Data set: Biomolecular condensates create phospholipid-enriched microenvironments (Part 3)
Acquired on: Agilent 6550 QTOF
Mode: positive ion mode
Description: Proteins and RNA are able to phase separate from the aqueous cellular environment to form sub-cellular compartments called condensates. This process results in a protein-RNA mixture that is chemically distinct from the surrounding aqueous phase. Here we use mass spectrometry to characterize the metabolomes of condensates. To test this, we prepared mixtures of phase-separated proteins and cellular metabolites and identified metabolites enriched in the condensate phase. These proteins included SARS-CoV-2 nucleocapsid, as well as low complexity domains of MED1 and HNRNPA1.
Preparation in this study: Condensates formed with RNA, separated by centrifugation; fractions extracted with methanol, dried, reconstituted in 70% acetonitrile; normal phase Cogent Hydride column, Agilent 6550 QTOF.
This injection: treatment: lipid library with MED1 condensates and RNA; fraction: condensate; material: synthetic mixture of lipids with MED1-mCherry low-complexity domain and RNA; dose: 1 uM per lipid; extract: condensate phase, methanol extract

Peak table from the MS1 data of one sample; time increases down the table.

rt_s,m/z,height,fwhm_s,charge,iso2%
489,307.201,1.3e4,34,-,-
490,425.287,2.4e4,39,-,-
490,86.096,2.3e4,8,-,-
490,442.281,2.0e4,5,-,-
490,456.296,1.5e4,5,-,-
490,226.183,1.3e4,9,-,-
491,283.225,1.5e4,49,-,-
491,393.057,1.2e4,15,-,-
491,195.137,1.2e4,33,-,-
492,269.211,1.6e4,52,-,-
493,313.237,1.3e4,36,-,-
493,285.207,1.3e4,32,-,-
493,224.165,1.1e4,28,-,-
494,89.071,2.3e4,63,-,-
494,167.080,1.1e4,15,-,-
495,161.096,1.6e4,53,-,-
495,657.366,1.4e4,10,-,-
495,240.232,1.3e4,6,-,-
495,267.125,1.2e4,29,-,-
497,153.064,1.5e4,20,-,-
497,191.105,1.0e4,25,-,-
498,399.107,1.3e4,26,-,-
498,235.129,1.2e4,22,-,-
498,176.103,1.0e4,23,-,-
499,177.088,3.5e4,38,-,-
500,122.081,4.1e4,45,-,-
500,733.520,2.7e4,14,2,-
500,188.091,1.4e4,29,-,-
501,790.632,3.4e4,13,1,-
501,376.211,1.3e4,11,-,-
502,332.184,3.0e4,24,-,-
502,319.137,3.0e4,9,-,-
502,148.043,1.8e4,11,-,-
502,168.102,1.7e4,42,-,-
502,780.459,1.2e4,8,-,-
502,359.184,1.2e4,9,-,-
502,297.155,1.2e4,6,-,-
502,307.150,1.1e4,8,-,-
502,200.054,9.4e3,4,-,-
503,314.182,2.8e4,11,-,-
503,1048.642,1.7e4,10,1,-
504,679.512,1.8e4,10,1,-
504,756.551,1.7e4,9,-,-
504,922.010,9.0e3,20,-,-
504,236.129,7.8e3,9,-,-
505,415.212,2.1e4,66,-,-
505,391.019,1.8e4,31,-,-
505,214.033,1.5e4,6,-,-
508,769.548,4.4e4,14,2,-
509,249.109,3.3e4,23,-,-
509,192.051,2.8e4,13,-,-
509,146.045,1.1e4,11,-,-
510,854.518,1.3e4,8,-,-
511,663.453,8.4e3,11,-,-
512,370.255,1.4e4,37,-,-
512,163.076,9.5e3,15,-,-
512,243.161,8.6e3,18,-,-
512,275.164,7.6e3,15,-,-
513,255.232,1.8e4,61,-,-
513,220.170,1.6e4,62,-,-
513,143.118,1.6e4,32,-,-
513,220.142,1.4e4,24,-,-
513,162.077,1.4e4,15,-,-
513,271.189,1.3e4,16,-,-
513,391.284,1.3e4,34,-,-
513,229.144,1.1e4,20,-,-
513,384.257,9.8e3,16,-,-
513,283.198,9.2e3,16,-,-
513,269.174,8.7e3,16,-,-
513,355.288,8.0e3,15,-,-
514,774.590,3.1e4,80,1,-
514,420.332,2.7e4,107,-,-
514,209.155,2.6e4,89,-,-
514,335.232,2.0e4,35,-,-
514,266.212,1.9e4,58,-,-
514,277.251,1.8e4,55,-,-
514,190.106,1.5e4,10,-,-
514,342.228,1.4e4,41,-,-
514,255.194,1.4e4,37,-,-
514,254.175,1.4e4,29,-,-
514,206.078,1.4e4,23,-,-
514,283.264,1.4e4,27,-,-
514,213.150,1.4e4,36,-,-
514,289.251,1.2e4,33,-,-
514,299.223,1.2e4,23,-,-
514,299.258,1.1e4,25,-,-
514,371.317,1.1e4,14,-,-
514,167.108,1.1e4,21,-,-
514,181.121,1.1e4,16,-,-
514,200.129,1.1e4,23,-,-
514,327.289,1.0e4,12,-,-
514,257.211,9.8e3,22,-,-
514,261.242,9.6e3,19,-,-
514,264.196,9.4e3,18,-,-
514,284.295,9.2e3,13,-,-
514,354.285,9.0e3,16,-,-
514,432.240,8.9e3,14,-,-
514,169.088,8.9e3,12,-,-
514,199.136,8.6e3,10,-,-
514,275.236,8.3e3,8,-,-
514,255.160,8.2e3,9,-,-
514,230.175,7.8e3,7,-,-
514,372.078,7.3e3,8,-,-
515,208.161,2.7e4,9,-,-
515,222.120,2.4e4,59,-,-
515,173.056,2.4e4,11,-,-
515,291.265,2.3e4,82,-,-
515,335.331,1.9e4,53,-,-
515,154.086,1.8e4,54,-,-
515,252.241,1.8e4,55,-,-
515,203.106,1.8e4,57,-,-
515,196.170,1.7e4,26,-,-
515,239.164,1.5e4,40,-,-
515,267.159,1.4e4,52,-,-
515,278.182,1.3e4,28,-,-
515,265.253,1.3e4,30,-,-
515,171.138,1.2e4,35,-,-
515,313.273,1.2e4,31,-,-
515,134.081,1.2e4,14,-,-
515,249.185,1.2e4,25,-,-
515,257.177,1.1e4,23,-,-
515,228.232,9.5e3,17,-,-
515,238.225,9.3e3,16,-,-
515,282.279,9.2e3,7,-,-
515,243.195,8.9e3,19,-,-
515,253.179,8.5e3,7,-,-
515,181.052,8.3e3,12,-,-
515,246.171,8.1e3,6,-,-
515,273.208,8.1e3,12,-,-
515,341.273,8.1e3,6,-,-
515,211.131,7.9e3,5,-,-
516,383.254,3.2e4,38,-,-
516,149.023,2.9e4,85,-,-
516,292.191,2.8e4,71,-,-
516,238.143,2.4e4,66,-,-
516,227.200,2.3e4,112,-,-
516,121.051,2.3e4,71,-,-
516,307.300,2.1e4,58,-,-
516,269.247,1.9e4,65,-,-
516,354.230,1.8e4,50,-,-
516,792.630,1.8e4,33,1,-
516,209.189,1.7e4,59,-,-
516,227.163,1.6e4,56,-,-
516,149.060,1.6e4,51,-,-
516,235.170,1.6e4,54,-,-
516,297.242,1.4e4,33,-,-
516,222.148,1.4e4,35,-,-
516,250.988,1.3e4,13,-,-
516,267.196,1.3e4,27,-,-
516,271.227,1.3e4,22,-,-
516,285.242,1.3e4,32,-,-
516,219.174,1.2e4,26,-,-
516,265.181,1.2e4,26,-,-
516,124.081,1.1e4,23,-,-
516,223.159,1.1e4,7,-,-
516,341.198,1.0e4,19,-,-
516,256.263,9.5e3,17,-,-
516,89.034,9.2e3,6,-,-
516,183.102,8.8e3,13,-,-
516,285.172,8.8e3,15,-,-
516,585.430,8.4e3,6,-,-
516,232.154,7.4e3,8,-,-
517,369.243,2.7e4,29,-,-
517,255.124,2.4e4,47,-,-
517,338.342,2.2e4,55,-,-
517,755.533,2.2e4,11,2,-
517,674.463,2.1e4,37,1,-
517,249.222,1.9e4,57,-,-
517,269.139,1.7e4,47,-,-
517,236.166,1.6e4,56,-,-
517,309.173,1.5e4,43,-,-
517,165.055,1.5e4,29,-,-
517,197.154,1.4e4,38,-,-
517,241.181,1.4e4,40,-,-
517,309.205,1.4e4,40,-,-
517,102.091,1.4e4,26,-,-
517,253.143,1.1e4,13,-,-
517,217.083,1.1e4,4,-,-
517,224.209,1.1e4,26,-,-
517,207.066,1.1e4,20,-,-
517,303.269,1.1e4,9,-,-
517,233.078,1.0e4,6,-,-
517,259.197,9.2e3,22,-,-
517,678.507,9.0e3,5,-,-
517,279.269,8.6e3,19,-,-
517,273.180,8.5e3,14,-,-
518,410.254,3.9e4,8,1,-
518,224.128,2.0e4,46,-,-
518,394.259,1.9e4,9,-,-
518,428.267,1.8e4,6,-,-
518,226.190,1.7e4,30,-,-
518,219.101,1.6e4,27,-,-
518,323.185,1.4e4,37,-,-
518,442.281,1.4e4,5,-,-
518,148.060,1.4e4,7,-,-
518,357.240,1.3e4,8,-,-
518,205.085,1.2e4,23,-,-
518,72.080,9.5e3,4,-,-
518,427.281,9.5e3,4,-,-
518,308.281,8.7e3,4,-,-
